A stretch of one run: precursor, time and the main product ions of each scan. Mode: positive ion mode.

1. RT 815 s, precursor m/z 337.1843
Product m/z,I(rel) [%]
67.0537,20
69.0707,14
81.0704,13
95.0863,14
105.0706,16
107.0861,14
109.1013,100
119.0860,11
131.0845,11
135.1135,13
145.1017,26
149.0648,13
151.0805,19
157.1028,28
159.1173,22
161.0973,15
163.0774,14
173.0999,10
175.0707,12
177.0885,14
185.0948,14
187.1066,16
187.1507,10
191.1071,17
199.1122,20
203.1105,31
213.1629,20
217.1222,26
233.1155,11
241.1595,11
259.1737,27
271.1721,16
277.1825,14
283.1637,14
289.1738,12
301.1855,16

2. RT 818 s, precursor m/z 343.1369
Product m/z,I(rel) [%]
67.0530,6
69.0728,4
81.0711,6
83.0113,18
85.0650,5
95.0859,30
213.0975,4
213.1360,5
217.0844,5
225.0894,4
227.0734,8
228.0735,5
229.1665,4
230.0681,5
231.0663,25
232.0644,7
237.1175,4
241.0832,22
243.0655,31
244.0713,47
245.0824,100
246.0871,18
253.0990,5
255.0958,7
257.0829,31
264.1134,5
265.1102,10
269.0816,8
279.1368,16
284.1326,4
292.1159,6
307.1322,14
325.1396,36
326.1875,5

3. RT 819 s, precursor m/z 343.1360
Product m/z,I(rel) [%]
69.0685,5
81.0697,7
83.0134,10
95.0852,33
213.0936,4
217.0874,5
227.0726,12
228.0789,9
229.0856,7
231.0668,32
232.0633,5
241.0843,9
241.1256,6
242.0849,4
243.0655,24
244.0720,37
245.0811,100
246.0471,5
246.0866,12
247.1065,4
255.0993,8
256.0745,5
257.0810,27
258.0849,7
264.1097,5
269.0812,12
269.1248,5
278.0851,4
279.1392,10
280.1353,4
289.1201,4
307.1381,22
308.1339,4
310.1207,4
325.1461,24
326.1446,9

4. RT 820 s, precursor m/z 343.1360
Product m/z,I(rel) [%]
69.0686,9
81.0701,8
83.0124,7
95.0859,25
199.1092,3
213.0918,6
217.0822,7
227.0681,16
228.0740,6
229.0908,5
231.0650,34
232.0699,4
241.0909,9
242.0826,4
243.0690,22
244.0744,38
245.0810,100
246.0843,14
249.0825,3
251.1479,5
255.0967,5
256.0757,4
257.0831,33
258.0813,8
264.1129,6
265.1237,8
269.0763,5
270.0843,5
279.1357,15
280.1780,4
290.1250,3
292.1047,5
307.1360,19
308.1428,5
325.1454,27
326.1572,6

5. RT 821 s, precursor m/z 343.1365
Product m/z,I(rel) [%]
69.0683,5
81.0707,8
83.0129,9
95.0851,31
213.0909,5
217.0873,7
227.0706,13
229.0859,5
231.0664,29
232.0747,4
241.0878,12
242.0847,4
243.0663,27
244.0731,37
245.0818,100
246.0862,17
254.1001,3
255.0743,4
256.0752,7
257.0800,25
258.0822,7
264.1192,4
265.1175,11
266.0865,5
269.0776,9
277.0911,5
279.1377,18
280.1509,4
283.0879,3
289.1216,3
292.1086,13
293.1241,4
307.1323,16
308.1365,4
325.1383,25
326.1458,9

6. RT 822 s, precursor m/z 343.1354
Product m/z,I(rel) [%]
67.0552,4
69.0701,9
81.0691,10
83.0126,17
95.0854,24
96.0873,5
213.0897,4
217.0927,6
227.0725,10
228.0783,8
229.0866,6
231.0645,35
232.0692,4
240.0865,4
241.0875,15
241.1176,11
243.0672,29
244.0765,29
245.0816,100
246.0883,14
251.1438,5
255.0979,6
255.1487,5
256.0742,6
257.0805,40
264.1052,5
265.1215,4
269.0821,9
279.1381,15
282.1424,4
292.1290,7
293.1156,4
307.1330,15
308.1381,4
325.1435,23
326.1467,9

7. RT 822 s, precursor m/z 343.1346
Product m/z,I(rel) [%]
67.0548,10
69.0701,11
81.0715,11
83.0133,14
83.0891,5
85.0662,7
95.0862,35
213.0875,9
217.1029,8
227.0717,19
228.0766,6
229.0887,8
230.0601,6
231.0659,51
232.0665,6
241.0865,16
243.0651,41
244.0730,52
245.0815,100
246.0854,16
247.0947,5
255.0624,9
255.1029,7
256.0849,7
257.0797,63
258.0883,8
265.1236,6
269.0814,7
279.1429,24
292.1115,9
292.1621,5
307.1330,20
308.1357,6
310.1226,5
325.1420,42
326.1501,12

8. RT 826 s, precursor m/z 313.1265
Product m/z,I(rel) [%]
67.0534,5
69.0693,41
83.0126,8
83.0865,7
95.0854,24
159.0433,19
173.0617,26
174.0603,8
185.0605,5
187.0696,6
203.0707,7
211.0788,6
213.0508,27
217.0495,100
218.0560,12
219.0666,11
223.1074,9
225.1216,7
227.0731,14
229.0531,9
229.0891,11
230.0570,8
231.0653,37
232.0748,6
232.1272,6
239.0661,25
243.0675,30
245.0853,14
252.1180,6
253.1197,19
257.0804,27
258.0844,5
258.1178,6
267.1339,6
295.1312,16
297.1864,6

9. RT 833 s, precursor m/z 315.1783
Product m/z,I(rel) [%]
69.0690,15
95.0875,7
109.0981,8
167.0836,8
187.0741,13
191.0993,8
195.1140,14
199.0772,8
201.0862,17
203.1068,8
209.0938,12
209.1381,8
211.1075,26
213.1258,23
215.1036,10
223.1134,44
224.1205,21
226.1176,16
227.1076,15
228.1153,9
229.1180,42
230.1232,9
237.1217,9
240.1162,7
241.1201,98
242.1307,46
243.1331,25
255.1390,21
259.1332,54
260.1388,100
261.1429,31
267.1668,8
269.1829,16
273.1547,19
285.1835,13
297.1864,31

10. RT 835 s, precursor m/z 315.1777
Product m/z,I(rel) [%]
171.0800,5
181.1032,5
183.1153,7
195.1143,13
199.0737,6
199.1076,4
201.0888,6
209.0963,8
211.1123,21
212.1155,7
213.1282,18
214.1301,4
215.1095,6
223.1123,46
224.1140,11
225.1265,9
226.1019,7
227.1059,18
228.1187,7
229.1234,31
230.1277,7
237.1267,9
241.1219,78
242.1280,34
243.1335,15
251.1810,4
255.1397,15
259.1327,51
260.1411,100
261.1443,26
269.1870,8
273.1481,17
274.1505,5
279.1749,6
285.1866,7
297.1836,19

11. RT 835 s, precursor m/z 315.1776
Product m/z,I(rel) [%]
183.1167,4
187.0754,4
195.1153,16
199.0764,4
199.1098,4
201.0891,5
209.0962,9
209.1257,5
211.1115,20
212.1165,6
213.1287,14
223.1113,36
224.1179,8
225.1261,7
226.0982,7
227.1058,15
228.1117,5
229.1226,26
230.1283,4
237.1287,5
240.1138,7
241.1228,66
242.1284,33
243.1350,12
255.1374,10
259.1330,37
260.1407,100
261.1462,14
267.1720,4
269.1887,5
273.1493,12
274.1511,4
279.1755,4
285.1855,9
297.1852,19
298.1886,5

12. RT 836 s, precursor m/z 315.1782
Product m/z,I(rel) [%]
181.0993,5
185.1309,3
187.0746,3
195.1168,13
199.0751,4
201.0915,5
209.0969,8
209.1267,6
211.1134,17
213.0919,5
213.1260,15
223.1118,39
224.1167,7
225.1246,7
226.0995,5
227.1072,11
228.1118,6
229.1218,27
230.1257,5
237.1283,5
240.1113,4
241.1221,66
242.1282,34
243.1348,9
251.1762,4
255.1391,12
259.1337,38
260.1404,100
261.1465,15
267.1747,4
269.1912,6
273.1488,13
279.1720,4
285.1851,7
297.1856,16
298.1912,4

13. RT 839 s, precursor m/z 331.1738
Product m/z,I(rel) [%]
67.0532,20
69.0688,7
81.0679,8
93.0735,8
109.1002,100
110.1043,7
149.0564,6
157.0629,6
159.0800,10
171.0806,6
177.0503,7
177.0898,7
183.0788,8
183.1069,5
187.0707,7
197.0967,5
203.1163,6
205.0877,9
208.1223,5
213.1482,5
215.1112,12
217.0894,8
223.1148,7
225.1045,5
229.0832,9
231.1057,6
241.2051,5
243.0974,7
245.1151,5
260.1441,6
271.1495,5
285.1883,6
295.1667,10
313.1772,26
314.1897,5
315.1902,7

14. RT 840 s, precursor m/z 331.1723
Product m/z,I(rel) [%]
67.0535,23
69.0683,6
81.0685,9
83.0505,7
83.0833,8
109.1013,100
110.1052,6
149.0630,6
159.0768,13
185.0921,12
187.0759,14
193.0869,7
197.0948,8
201.0908,7
205.0869,21
209.1044,6
211.1211,11
213.0871,10
215.1052,9
217.0821,10
225.0860,6
229.0924,11
230.0840,6
231.1029,7
232.1025,6
241.1211,7
243.1010,16
245.1187,7
257.1205,5
261.1120,9
267.1737,12
269.1536,7
277.1540,6
313.1802,34
314.1804,9
315.1898,10

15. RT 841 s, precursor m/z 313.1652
Product m/z,I(rel) [%]
69.0691,8
183.1175,7
187.0740,5
195.1190,14
197.0993,7
199.0738,7
201.0842,8
209.0921,9
211.0762,6
211.1133,11
213.1251,18
215.1066,5
223.1141,30
225.0948,9
225.1306,7
226.1011,7
227.1084,23
229.1228,30
237.1260,9
240.1214,8
241.1225,75
242.1324,32
243.1372,8
254.1314,6
255.1396,12
257.1535,7
259.1357,38
260.1403,100
261.1450,5
267.1704,9
269.1539,6
269.1955,7
273.1493,10
279.1700,7
285.1846,9
297.1833,17

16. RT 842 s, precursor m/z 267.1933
Product m/z,I(rel) [%]
69.0697,8
109.0986,4
119.1098,4
129.0696,6
142.0748,4
143.0828,5
155.0860,20
156.0963,7
157.1019,15
158.1203,4
159.1196,7
168.0959,3
169.1002,100
170.1018,17
171.1085,4
173.1293,13
181.0946,5
182.1067,11
183.1178,32
184.1230,4
185.1353,4
195.1163,5
196.1237,9
197.1308,40
198.1352,4
199.1496,14
211.1478,72
212.1631,15
223.1526,5
225.1631,12
239.1858,5
252.2034,4
265.1874,3

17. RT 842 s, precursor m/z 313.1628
Product m/z,I(rel) [%]
83.0839,7
163.0711,8
171.0819,6
181.1038,6
183.1179,8
185.1031,7
185.1334,6
195.1172,14
199.0794,6
201.0948,11
209.0920,8
209.1328,9
211.1095,31
213.0916,12
213.1240,16
215.1099,7
223.1126,48
223.1624,12
224.1076,7
225.1276,7
226.1029,10
227.1073,17
229.1219,33
237.1236,6
241.1213,66
242.1319,22
243.1415,10
255.1423,11
259.1312,48
260.1408,100
260.2656,7
267.1302,6
269.1931,12
273.1472,21
285.1759,11
297.1850,28

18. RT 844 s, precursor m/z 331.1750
Product m/z,I(rel) [%]
67.0526,18
69.0313,7
69.0704,6
81.0691,6
83.0862,5
95.0853,6
109.1010,100
110.1049,10
145.0629,5
153.0539,7
159.0812,14
163.0788,5
171.0804,6
173.0614,11
187.0776,12
191.0717,5
199.0774,6
199.1109,6
201.0921,7
203.0692,6
205.0843,34
206.0917,6
211.1130,6
215.1084,7
223.0949,12
227.1057,7
228.0768,5
229.0875,11
229.1245,11
231.1014,8
239.1033,5
243.1081,5
253.1531,5
265.1674,5
313.1785,19
314.1799,6

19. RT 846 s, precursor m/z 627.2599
Product m/z,I(rel) [%]
137.0479,100
207.0631,72
295.1665,81
325.2238,91
545.2640,71

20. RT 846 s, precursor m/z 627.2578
Product m/z,I(rel) [%]
151.0878,78
161.1013,67
177.0862,79
217.0952,72
255.1324,100
285.2304,87
326.1332,71

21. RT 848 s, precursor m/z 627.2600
Product m/z,I(rel) [%]
83.0470,36
149.0545,37
187.0713,40
241.1283,34
273.1407,55
285.1885,100
527.5453,38

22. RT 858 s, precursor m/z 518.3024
Product m/z,I(rel) [%]
104.1063,94
184.0739,100
185.0807,7
258.1129,7
335.2707,6
336.3139,5
500.3076,6
501.2950,6

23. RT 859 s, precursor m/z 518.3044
Product m/z,I(rel) [%]
86.0982,9
104.1081,92
105.1089,6
184.0741,100
185.0849,11
258.1024,4
500.2979,11
501.3189,4

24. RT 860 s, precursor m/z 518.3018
Product m/z,I(rel) [%]
86.0964,10
104.1066,83
105.1072,5
125.0028,4
184.0729,100
185.0776,6
258.1071,3
335.2628,4
500.3062,11

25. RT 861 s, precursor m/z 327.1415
Product m/z,I(rel) [%]
69.0698,14
83.0154,22
83.0877,5
95.0847,11
203.0697,7
211.0687,10
213.1056,9
225.0913,10
227.0702,23
229.0796,7
231.0659,100
232.0609,12
233.0791,7
241.0893,26
243.0640,10
243.1030,10
244.0733,18
245.0786,31
245.1242,10
253.0920,19
254.0915,6
257.0801,25
259.0923,8
265.1518,5
266.0930,7
267.1313,13
269.0915,5
270.1044,6
271.0969,36
272.0930,5
281.1565,13
282.1604,5
296.1254,7
309.1431,30
310.1415,8

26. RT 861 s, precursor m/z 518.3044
Product m/z,I(rel) [%]
60.0789,4
86.0979,6
104.1075,85
105.1067,7
111.0914,4
124.9992,4
184.0748,100
185.0805,4
258.1115,4
500.3098,8
500.4088,4

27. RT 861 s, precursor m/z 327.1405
Product m/z,I(rel) [%]
69.0683,18
83.0126,34
83.0869,6
95.0855,11
109.1014,6
187.0765,7
199.0756,5
203.0701,9
211.0757,8
217.0913,5
225.0947,9
227.0740,20
229.0866,13
230.0532,7
231.0650,100
232.0696,16
233.0798,6
239.1048,6
241.0878,24
242.0912,5
243.0668,14
243.1078,9
244.0710,10
245.0791,25
246.0848,5
253.0858,16
257.0850,23
258.0845,6
259.0911,14
266.1241,8
267.1375,14
268.1371,6
271.0974,30
281.1580,14
309.1522,17
310.1539,6

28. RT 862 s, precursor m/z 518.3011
Product m/z,I(rel) [%]
86.0972,11
104.1069,88
105.1102,5
124.9996,7
184.0744,100
184.1509,4
185.0743,12
186.1099,4
258.1092,6
500.3044,8
501.3031,5
516.1267,3

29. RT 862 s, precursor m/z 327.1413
Product m/z,I(rel) [%]
69.0697,22
83.0124,38
83.0860,5
95.0850,13
187.0775,5
199.0769,4
203.0711,4
211.0768,4
213.0907,3
217.0824,10
225.0919,9
227.0698,27
228.0753,7
229.0908,6
230.0579,4
231.0654,100
232.0699,16
239.1116,5
241.0833,21
243.0717,9
244.0750,9
245.0820,26
246.0862,5
253.0853,15
254.0902,4
257.0823,26
258.0891,5
259.0971,7
263.1428,3
266.1312,3
267.1374,13
271.0973,24
272.1056,6
281.1531,10
309.1490,17
310.1501,6

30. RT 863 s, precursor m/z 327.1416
Product m/z,I(rel) [%]
69.0697,23
83.0123,41
83.0850,4
95.0871,8
109.1033,6
187.0709,7
199.0766,5
203.0707,6
215.0653,3
215.1031,3
217.0858,6
225.0898,9
227.0714,23
228.0712,4
229.0830,6
231.0666,100
231.1738,3
232.0682,13
233.0811,3
241.0864,26
243.0973,8
244.0731,11
245.0810,32
246.0824,5
253.0885,18
254.0852,6
257.0786,22
258.0821,6
259.0957,11
263.1372,3
267.1393,12
271.0961,26
272.1058,4
281.1533,9
309.1501,15
310.1566,3

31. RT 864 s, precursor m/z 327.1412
Product m/z,I(rel) [%]
67.0538,4
69.0697,18
83.0126,33
83.0851,6
95.0858,12
109.0995,5
173.0651,3
187.0773,6
189.0933,4
199.0724,5
203.0709,7
211.0737,4
213.0907,6
217.0870,8
225.1021,4
227.0712,25
228.0747,4
229.0866,8
231.0643,100
232.0695,13
241.0878,15
243.0677,8
243.0970,8
244.0713,11
245.0793,33
246.0856,6
253.0871,19
254.0901,3
257.0811,19
258.0918,5
259.0942,7
267.1388,14
271.0955,23
272.1042,3
281.1540,9
309.1489,15

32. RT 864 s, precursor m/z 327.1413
Product m/z,I(rel) [%]
69.0699,22
83.0129,34
83.0850,4
95.0854,11
109.1022,4
187.0774,4
189.0878,5
199.0750,5
203.0687,5
211.0753,8
213.0885,4
217.0859,8
225.0914,10
227.0704,27
229.0856,6
230.0607,4
231.0661,100
232.0687,17
239.1076,4
241.0867,19
242.0856,5
243.0649,12
243.0949,8
244.0721,11
245.0807,30
253.0886,15
254.0923,5
257.0806,26
258.0894,6
259.0971,8
263.1463,4
267.1382,16
271.0972,24
272.0984,5
281.1496,10
309.1487,17

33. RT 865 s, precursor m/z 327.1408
Product m/z,I(rel) [%]
69.0693,22
83.0125,36
83.0850,6
95.0860,10
109.1003,6
173.0583,5
187.0726,6
189.0969,4
199.0719,4
203.0754,7
211.0798,4
217.0891,5
225.0913,7
227.0708,21
228.0697,6
229.0840,5
231.0657,100
232.0676,12
241.0840,17
243.0661,12
243.0985,12
244.0747,8
245.0816,28
246.0851,4
253.0874,12
257.0810,23
258.0850,6
259.0957,6
263.1477,4
267.1320,12
268.1393,4
271.0998,22
272.1039,4
281.1536,7
307.1307,6
309.1466,17

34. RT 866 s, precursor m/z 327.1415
Product m/z,I(rel) [%]
69.0692,18
83.0128,39
83.0853,6
95.0853,11
109.1009,6
173.0571,5
187.0752,6
199.0809,4
203.0701,6
211.0733,5
217.0888,6
225.0925,9
227.0700,25
228.0720,4
229.0876,6
231.0658,100
232.0679,12
233.0754,4
241.0858,17
242.0917,5
243.0655,10
244.0745,11
245.0820,31
246.0809,5
253.0886,11
254.0905,5
257.0844,19
258.0884,7
259.0971,10
267.1339,12
271.0985,27
272.0969,6
281.1552,11
282.1612,4
307.1297,4
309.1494,20

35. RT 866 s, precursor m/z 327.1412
Product m/z,I(rel) [%]
69.0693,21
83.0122,38
83.0844,7
95.0844,11
109.1020,7
173.0606,7
187.0760,10
203.0723,8
211.0751,7
213.0928,5
217.0833,7
225.0876,6
227.0712,28
228.0755,5
229.0835,8
231.0652,100
232.0711,13
233.0789,5
241.0869,23
243.0974,9
244.0705,9
245.0825,29
246.0886,5
253.0860,24
254.0979,4
257.0821,26
259.1010,8
266.1322,5
267.1346,16
271.0970,23
272.1007,9
281.1505,8
294.1581,5
307.1301,6
308.1315,5
309.1519,21

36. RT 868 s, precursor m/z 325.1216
Product m/z,I(rel) [%]
69.0691,10
81.0723,6
83.0123,22
95.0843,15
109.1037,6
173.0580,9
187.0779,5
203.0634,5
211.0717,5
217.0845,9
225.0884,10
227.0710,21
229.1024,4
230.0574,6
231.0647,100
232.0657,8
236.1307,4
237.0869,4
241.0849,15
243.0672,9
244.0691,11
245.0813,34
251.0991,4
253.0898,14
254.1052,4
255.1008,5
256.0744,4
257.0801,21
266.1198,6
267.1281,16
267.1659,7
271.0949,24
281.1479,10
307.1347,40
308.1404,9
309.1541,20

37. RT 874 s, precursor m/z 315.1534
Product m/z,I(rel) [%]
69.0700,26
81.0704,11
83.0854,43
95.0857,9
157.0631,24
171.0780,10
175.0749,21
177.0914,11
187.0732,14
189.0932,14
195.1198,37
196.1203,11
197.0921,14
199.1088,11
201.0907,19
203.1131,9
209.0941,19
211.1106,9
213.0913,21
215.1054,35
217.1224,10
223.1113,45
224.1128,12
226.1030,14
227.1035,21
228.1148,64
229.1213,28
230.1258,12
241.1230,100
242.1211,18
243.1359,16
254.1290,10
255.1381,12
297.1831,55
298.1873,12
299.2019,14

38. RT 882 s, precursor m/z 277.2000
Product m/z,I(rel) [%]
65.0373,5
67.0536,24
77.0373,10
79.0544,57
80.0556,9
81.0712,25
83.0852,6
91.0552,15
93.0702,100
95.0841,15
105.0715,11
107.0853,46
109.1030,17
119.0853,7
121.1036,26
133.1038,12
135.1175,28
147.1129,7
149.1332,12
183.1319,6

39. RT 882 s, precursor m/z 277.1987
Product m/z,I(rel) [%]
65.0376,7
67.0528,32
69.0682,21
71.0604,7
77.0362,10
79.0536,100
80.0590,8
81.0693,52
83.0866,18
91.0542,34
93.0707,85
94.0746,5
95.0524,8
95.0867,26
96.0874,6
101.0469,5
105.0699,27
107.0840,67
108.0871,7
109.0982,16
121.1007,46
122.1015,6
131.0847,6
133.1045,15
134.1031,7
135.0769,6
135.1198,25
136.1488,6
149.0638,5
149.1313,10
171.1179,5

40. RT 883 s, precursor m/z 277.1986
Product m/z,I(rel) [%]
67.0544,15
69.0696,13
77.0404,8
79.0545,83
81.0692,36
83.0848,10
84.0870,5
91.0535,27
93.0707,100
94.0733,12
95.0857,31
97.0959,4
105.0699,12
107.0864,49
108.0893,6
109.1049,8
117.0628,5
119.0982,11
121.1003,47
133.1014,11
135.1181,44
136.1246,6
147.1147,13
149.1314,13
158.1024,6

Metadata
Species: Eremophila duttonii
Instrument: micrOTOF-Q II
This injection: phylogenetic clade: h; material: leaf extract; setting: eremean
Study: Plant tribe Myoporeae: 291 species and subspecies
